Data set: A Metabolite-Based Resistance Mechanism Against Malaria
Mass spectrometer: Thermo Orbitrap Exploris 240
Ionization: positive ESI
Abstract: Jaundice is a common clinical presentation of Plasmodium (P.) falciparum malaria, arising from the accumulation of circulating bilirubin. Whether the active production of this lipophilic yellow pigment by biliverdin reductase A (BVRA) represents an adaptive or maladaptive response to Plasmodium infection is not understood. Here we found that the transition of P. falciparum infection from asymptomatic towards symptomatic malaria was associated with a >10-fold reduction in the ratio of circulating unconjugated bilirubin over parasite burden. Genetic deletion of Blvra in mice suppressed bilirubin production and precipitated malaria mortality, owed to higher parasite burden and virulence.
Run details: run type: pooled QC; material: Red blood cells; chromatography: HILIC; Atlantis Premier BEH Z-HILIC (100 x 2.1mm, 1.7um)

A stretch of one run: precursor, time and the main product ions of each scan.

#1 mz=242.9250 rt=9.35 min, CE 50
217.981	100
123.483	97
182.730	95
81.984	94

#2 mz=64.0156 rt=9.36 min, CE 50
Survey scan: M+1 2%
42.847	100

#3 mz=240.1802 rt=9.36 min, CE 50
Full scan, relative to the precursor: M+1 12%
50.683	100
152.122	91

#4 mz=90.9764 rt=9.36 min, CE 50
59.916	100
60.085	93
70.911	92
49.071	90
85.048	89
84.098	87
78.911	87
86.055	84
88.940	81
45.926	78
40.981	77
76.026	76
68.966	75
44.921	75

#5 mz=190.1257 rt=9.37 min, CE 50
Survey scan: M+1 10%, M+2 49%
121.423	100
190.128	97
135.681	93
85.860	85
133.226	78
74.920	73

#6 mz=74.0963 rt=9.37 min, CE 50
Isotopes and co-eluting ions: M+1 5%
74.096	100
46.065	10

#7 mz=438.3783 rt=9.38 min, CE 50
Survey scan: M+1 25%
243.782	100
182.773	94
139.870	90
56.106	88
166.344	84
52.779	84
377.255	84
67.489	79
91.141	77
200.503	73
166.668	72

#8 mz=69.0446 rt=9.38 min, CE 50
69.045	100
63.538	10
61.025	10
40.342	10
54.516	9
61.508	9
41.923	9
43.388	8
66.714	8
43.759	8
66.124	8
54.334	8
46.634	8
47.874	8

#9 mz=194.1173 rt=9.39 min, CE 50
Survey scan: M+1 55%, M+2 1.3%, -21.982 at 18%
135.044	100
194.118	57
107.049	23
58.065	22

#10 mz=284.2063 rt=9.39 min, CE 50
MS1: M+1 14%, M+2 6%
153.424	100
188.708	92
136.270	91
179.590	86
64.367	81
66.395	80

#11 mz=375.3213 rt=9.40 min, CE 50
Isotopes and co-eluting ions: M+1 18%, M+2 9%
95.166	100
101.239	93
92.791	91
207.111	88
50.531	87
65.873	82
184.219	77

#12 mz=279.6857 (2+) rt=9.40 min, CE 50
279.686	100
206.152	38
84.081	19
120.081	19
183.149	16
306.217	13
70.065	12
60.081	5
240.171	5
67.054	4
206.652	3
195.149	3
128.107	3
138.091	3

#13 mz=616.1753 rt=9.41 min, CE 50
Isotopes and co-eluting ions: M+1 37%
616.173	100
498.153	67
557.161	55
497.143	27
443.203	14
376.025	13
585.997	12
173.877	12
498.228	12

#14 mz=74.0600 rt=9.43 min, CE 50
46.065	100

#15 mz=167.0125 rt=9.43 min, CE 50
84.960	100
57.332	31

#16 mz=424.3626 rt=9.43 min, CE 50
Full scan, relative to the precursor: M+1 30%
239.345	100
404.085	87
66.615	85
66.664	85
226.044	83
289.656	81
418.764	80
71.383	78
153.788	75
94.534	74
93.513	71

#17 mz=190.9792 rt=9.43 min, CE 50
121.299	100
124.913	98
88.601	97
74.284	90
50.060	87

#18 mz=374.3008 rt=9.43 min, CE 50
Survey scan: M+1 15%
106.685	100
136.414	100
67.436	92

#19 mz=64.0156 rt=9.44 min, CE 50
44.054	100

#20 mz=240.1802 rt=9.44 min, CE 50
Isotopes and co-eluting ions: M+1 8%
160.664	100
91.430	87
216.569	87
109.838	83
56.808	81
219.060	77

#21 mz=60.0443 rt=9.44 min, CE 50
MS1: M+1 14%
60.044	100
43.018	33
42.034	3
57.155	1

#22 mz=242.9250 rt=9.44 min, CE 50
159.016	100
63.347	97
67.169	89
114.206	88

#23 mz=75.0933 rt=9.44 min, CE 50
47.068	100
46.065	89
51.169	31

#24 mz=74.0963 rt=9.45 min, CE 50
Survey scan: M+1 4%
74.096	100
46.065	11

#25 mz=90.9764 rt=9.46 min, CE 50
53.062	100
60.831	96
41.999	95
63.139	91
48.514	83

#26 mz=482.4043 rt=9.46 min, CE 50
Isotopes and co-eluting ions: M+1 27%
330.474	100
444.734	96
351.258	94
85.403	91
53.562	89

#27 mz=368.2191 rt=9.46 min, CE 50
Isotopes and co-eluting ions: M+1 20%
144.902	100
58.746	92
114.854	85
185.975	78

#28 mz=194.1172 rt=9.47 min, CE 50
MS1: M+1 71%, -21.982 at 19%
135.044	100
194.118	62
58.065	34
107.050	29
77.055	7

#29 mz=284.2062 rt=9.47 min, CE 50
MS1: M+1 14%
89.060	100
64.114	75
128.202	74
65.283	74

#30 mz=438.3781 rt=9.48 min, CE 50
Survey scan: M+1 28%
361.772	100
241.811	86
249.064	81
301.210	80
130.952	77
170.986	69

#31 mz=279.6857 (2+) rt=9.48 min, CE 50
279.686	100
206.152	40
183.149	19
84.081	19
120.081	19
306.218	14
70.065	11
60.081	5
240.170	4
138.091	4
206.654	4
67.054	3
241.154	3
206.175	3

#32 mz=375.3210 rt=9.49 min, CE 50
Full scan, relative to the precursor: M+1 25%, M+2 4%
101.987	100
75.931	99
271.107	98
76.032	95
208.907	86
57.951	86
105.848	83

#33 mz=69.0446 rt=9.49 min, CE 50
69.045	100
47.360	9
61.275	9
47.029	9
59.809	9
43.540	8
49.946	8
43.039	8
62.777	8
56.303	8
64.275	8
65.012	8
65.638	8
57.935	8

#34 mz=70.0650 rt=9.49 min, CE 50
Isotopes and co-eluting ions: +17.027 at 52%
70.065	100

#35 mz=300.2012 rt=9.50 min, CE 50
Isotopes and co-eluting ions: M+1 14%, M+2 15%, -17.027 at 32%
133.103	100
133.086	93
194.130	85
187.199	82

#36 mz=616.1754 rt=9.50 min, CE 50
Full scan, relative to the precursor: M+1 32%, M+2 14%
616.175	100
557.162	80
498.148	76
497.143	56
329.263	15
141.985	13

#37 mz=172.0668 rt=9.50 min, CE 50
77.028	100
60.057	79
67.054	43
58.787	34
59.785	32
92.716	27

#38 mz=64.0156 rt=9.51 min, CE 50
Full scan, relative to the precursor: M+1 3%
42.600	100

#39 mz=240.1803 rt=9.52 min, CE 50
132.122	100
88.076	75
71.069	68
89.080	64
70.066	62
60.891	57
81.984	47

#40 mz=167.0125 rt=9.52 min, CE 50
84.960	100
44.981	57
58.965	56

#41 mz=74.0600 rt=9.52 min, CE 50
46.065	100

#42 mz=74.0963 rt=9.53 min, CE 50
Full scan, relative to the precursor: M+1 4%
74.096	100
46.065	11

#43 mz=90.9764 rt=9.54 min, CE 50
44.705	100
41.634	87

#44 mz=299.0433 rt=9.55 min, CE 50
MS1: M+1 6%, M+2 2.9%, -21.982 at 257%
299.042	100
213.323	23
59.060	22
264.550	21
83.668	20
162.939	19
115.359	18

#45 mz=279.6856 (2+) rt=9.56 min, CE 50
279.686	100
206.152	34
84.081	28
183.149	20
120.081	17
70.065	12
306.217	11
240.170	5
60.081	5
206.653	5
67.054	4
138.091	4
128.107	4
184.157	3

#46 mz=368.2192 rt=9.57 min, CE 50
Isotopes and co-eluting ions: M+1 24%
77.581	100
64.444	97
56.764	95
213.916	88
159.189	88
65.849	87
165.139	85

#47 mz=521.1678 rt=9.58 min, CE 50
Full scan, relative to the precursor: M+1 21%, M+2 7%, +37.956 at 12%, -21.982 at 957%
283.070	100
261.088	5
283.029	3
283.110	3

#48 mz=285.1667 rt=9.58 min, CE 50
241.102	100
240.108	92
239.106	27
95.098	16
131.118	14
57.958	13
90.877	12

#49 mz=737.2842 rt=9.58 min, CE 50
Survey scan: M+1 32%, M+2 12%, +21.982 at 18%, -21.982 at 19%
261.088	100
157.133	5

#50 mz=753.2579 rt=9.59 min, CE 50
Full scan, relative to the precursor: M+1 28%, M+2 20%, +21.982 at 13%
277.061	100
515.151	14
295.064	4
318.080	3
277.102	2

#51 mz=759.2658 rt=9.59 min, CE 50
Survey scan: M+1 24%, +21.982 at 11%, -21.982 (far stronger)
283.070	100
261.088	8

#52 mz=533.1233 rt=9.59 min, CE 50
295.025	100
336.052	7
293.009	6
533.123	5
264.978	3
234.968	3

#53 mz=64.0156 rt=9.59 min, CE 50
50.941	100
41.482	99
43.747	96
49.518	93
44.591	92
53.148	92
62.070	91
46.199	90
61.031	90
58.785	88
54.353	85
41.227	84
45.104	84
51.586	82

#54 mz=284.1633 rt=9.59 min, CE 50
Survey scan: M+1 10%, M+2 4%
241.104	100
77.086	45
131.117	39
166.129	38

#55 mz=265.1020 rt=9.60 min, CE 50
247.092	100
114.072	16
61.989	6
167.134	6

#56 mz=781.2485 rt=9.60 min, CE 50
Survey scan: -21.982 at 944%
283.070	100
261.088	83
543.151	22
305.097	21
257.160	12
587.153	12
287.088	11

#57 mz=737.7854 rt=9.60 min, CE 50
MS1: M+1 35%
261.088	100
262.091	6
157.133	4

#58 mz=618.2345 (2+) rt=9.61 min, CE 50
261.088	100
595.912	26
131.555	23

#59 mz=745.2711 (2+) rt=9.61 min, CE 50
261.088	100
277.062	46
507.177	18
163.262	16
268.317	16
161.974	16
992.481	15
179.807	13

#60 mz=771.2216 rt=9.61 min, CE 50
296.024	100
534.122	30
295.026	25
337.051	6
294.009	3
533.126	3
336.053	2
293.009	2

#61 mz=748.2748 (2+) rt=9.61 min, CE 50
261.087	100
283.069	93
245.629	20
1228.143	20

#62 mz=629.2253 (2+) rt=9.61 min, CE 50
283.070	100
292.929	72
261.089	70
186.076	60
262.620	58
466.629	54

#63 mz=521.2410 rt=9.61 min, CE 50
283.070	100
261.090	7
418.915	6
430.879	6

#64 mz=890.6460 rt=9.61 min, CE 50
228.433	100
796.953	79
532.862	76
139.011	74
134.651	72
119.549	63
94.677	62

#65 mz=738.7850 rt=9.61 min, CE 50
261.088	100
262.091	36
263.084	16
157.133	5

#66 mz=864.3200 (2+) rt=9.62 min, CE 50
261.088	100
277.062	56
499.183	8
228.431	6
309.369	6
704.380	5

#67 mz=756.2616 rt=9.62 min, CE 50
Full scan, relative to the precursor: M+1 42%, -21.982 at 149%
279.061	100
277.059	89
278.064	53
280.062	52
151.820	47
345.749	42
491.961	39

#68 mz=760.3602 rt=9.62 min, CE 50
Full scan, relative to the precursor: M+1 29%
283.069	100
239.106	62
284.073	34
261.087	17
392.359	17

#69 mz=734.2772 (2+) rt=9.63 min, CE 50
239.106	100
277.052	61
515.152	51
228.423	9
295.062	8
1167.117	7

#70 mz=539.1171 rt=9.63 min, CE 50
301.019	100
539.122	12
299.004	11
128.094	10
342.046	6
270.972	6
239.100	4

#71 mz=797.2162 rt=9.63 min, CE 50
125.245	100
101.593	95
415.155	92
198.741	88
106.939	84
131.514	79
230.284	78

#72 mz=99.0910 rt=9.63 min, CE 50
88.495	100
50.006	89

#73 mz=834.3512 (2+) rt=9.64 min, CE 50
239.106	100
239.077	9
477.201	7
798.420	6
440.681	6
714.195	5
319.214	5
286.085	5
786.655	5
387.309	5
424.898	5
400.778	4
331.128	4
379.986	4

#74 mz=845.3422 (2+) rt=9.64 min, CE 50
239.106	100
261.087	97
1563.099	16
499.177	13
263.925	13
243.905	10

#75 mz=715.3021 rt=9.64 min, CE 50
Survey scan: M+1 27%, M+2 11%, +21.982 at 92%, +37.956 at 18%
239.106	100
240.108	56
241.101	49
242.106	16
131.118	14
95.889	9
264.268	8
583.046	8
207.099	8
117.073	7

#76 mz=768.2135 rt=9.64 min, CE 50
292.026	100
530.122	85
262.007	69
293.025	55
157.133	32
448.139	25
251.987	24
324.897	22
665.778	20
120.035	19

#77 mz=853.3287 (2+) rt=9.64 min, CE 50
239.106	100
277.061	46
515.154	17
228.427	7
1056.754	5
988.751	5
286.908	4

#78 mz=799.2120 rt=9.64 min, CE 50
745.090	100
647.967	92
660.113	90
689.099	89
624.558	86
266.163	86
258.810	85
88.023	84
229.917	84
462.391	83
403.741	83
244.870	82
104.928	81
302.131	81

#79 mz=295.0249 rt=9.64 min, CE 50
295.025	100
293.009	13
252.045	10
264.980	10
247.725	10

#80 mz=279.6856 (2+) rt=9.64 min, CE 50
279.686	100
206.152	50
84.081	30
120.080	26
183.149	19
70.065	15
306.216	15
94.088	14
306.627	13
256.354	13
257.352	13
71.288	13
67.047	12
227.388	12

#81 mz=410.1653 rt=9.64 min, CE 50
239.106	100
131.118	29
77.028	26
88.075	18

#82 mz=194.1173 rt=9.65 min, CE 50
135.044	100
194.118	57
71.984	37
101.980	36

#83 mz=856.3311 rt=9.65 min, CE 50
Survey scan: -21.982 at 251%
261.088	100
112.956	35

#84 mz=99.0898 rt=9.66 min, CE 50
61.431	100
69.590	90
87.289	88
96.441	88

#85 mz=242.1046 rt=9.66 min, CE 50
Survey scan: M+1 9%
131.119	100
70.065	82
88.076	57
133.126	40
73.012	36
99.868	35
61.964	34

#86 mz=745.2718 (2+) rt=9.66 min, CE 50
277.060	100
261.085	77
1244.099	73
1480.738	65
378.061	58
154.330	57

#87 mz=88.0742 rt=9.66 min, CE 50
88.076	100
70.065	59
43.018	30
76.899	13

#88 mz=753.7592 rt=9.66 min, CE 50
277.061	100
515.153	8
278.063	6

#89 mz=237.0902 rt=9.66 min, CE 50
128.094	100
97.076	54
192.055	20
237.091	18
107.894	16

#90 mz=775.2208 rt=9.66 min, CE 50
297.022	100
299.015	95
537.118	58
296.025	26
298.025	25

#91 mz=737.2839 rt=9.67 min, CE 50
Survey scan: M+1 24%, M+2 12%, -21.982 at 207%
261.088	100
157.133	4
